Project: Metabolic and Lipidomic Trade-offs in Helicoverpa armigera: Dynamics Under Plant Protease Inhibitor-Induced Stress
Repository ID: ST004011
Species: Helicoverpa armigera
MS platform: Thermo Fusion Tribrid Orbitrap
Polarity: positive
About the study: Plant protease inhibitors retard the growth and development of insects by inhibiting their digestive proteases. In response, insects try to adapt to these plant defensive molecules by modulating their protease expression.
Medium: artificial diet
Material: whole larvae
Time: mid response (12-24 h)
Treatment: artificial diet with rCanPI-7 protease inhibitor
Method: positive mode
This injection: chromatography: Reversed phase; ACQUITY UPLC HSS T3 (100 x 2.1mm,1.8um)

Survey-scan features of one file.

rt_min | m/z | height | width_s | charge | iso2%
5.91 | 1189.633 | 5.8e4 | 24 | 3 | -
5.91 | 359.292 | 5.7e4 | 17 | - | -
5.91 | 227.178 | 5.6e4 | 13 | - | -
5.91 | 458.397 | 5.5e4 | 13 | - | -
5.91 | 363.303 | 5.4e4 | 13 | - | -
5.91 | 643.483 | 5.1e4 | 20 | - | -
5.91 | 313.287 | 5.1e4 | 11 | - | -
5.91 | 498.449 | 4.7e4 | 19 | - | -
5.91 | 353.282 | 4.7e4 | 11 | - | -
5.91 | 679.522 | 4.6e4 | 23 | - | -
5.91 | 807.552 | 4.6e4 | 37 | - | -
5.91 | 608.457 | 4.6e4 | 30 | - | -
5.91 | 856.564 | 4.4e4 | 28 | - | -
5.91 | 686.465 | 4.4e4 | 42 | - | -
5.91 | 703.522 | 4.3e4 | 22 | - | -
5.91 | 395.241 | 4.2e4 | 22 | - | -
5.91 | 683.445 | 4.1e4 | 30 | - | -
5.94 | 447.267 | 5.3e5 | 15 | 1 | -
5.94 | 325.287 | 3.3e5 | 13 | 1 | -
5.94 | 591.360 | 2.7e5 | 13 | 1 | -
5.94 | 337.287 | 2.7e5 | 13 | 1 | 43
5.94 | 465.370 | 2.3e5 | 13 | 1 | -
5.94 | 341.282 | 2.3e5 | 13 | 1 | -
5.94 | 271.240 | 2.3e5 | 15 | 1 | -
5.94 | 395.365 | 2.1e5 | 15 | 1 | -
5.94 | 721.532 | 2.0e5 | 23 | 1 | -
5.94 | 488.308 | 1.9e5 | 13 | - | -
5.94 | 393.349 | 1.9e5 | 13 | 1 | -
5.94 | 297.256 | 1.6e5 | 13 | - | -
5.94 | 423.343 | 1.6e5 | 15 | 1 | -
5.94 | 828.534 | 1.4e5 | 46 | - | -
5.94 | 313.251 | 1.3e5 | 9 | - | -
5.94 | 295.240 | 1.1e5 | 17 | - | -
5.94 | 379.334 | 1.1e5 | 11 | 1 | -
5.94 | 287.235 | 1.1e5 | 13 | - | -
5.94 | 423.378 | 1.0e5 | 11 | - | -
5.94 | 339.302 | 1.0e5 | 13 | - | -
5.94 | 395.324 | 1.0e5 | 13 | - | -
5.94 | 532.433 | 9.8e4 | 23 | 1 | -
5.94 | 1190.974 | 9.8e4 | 19 | - | -
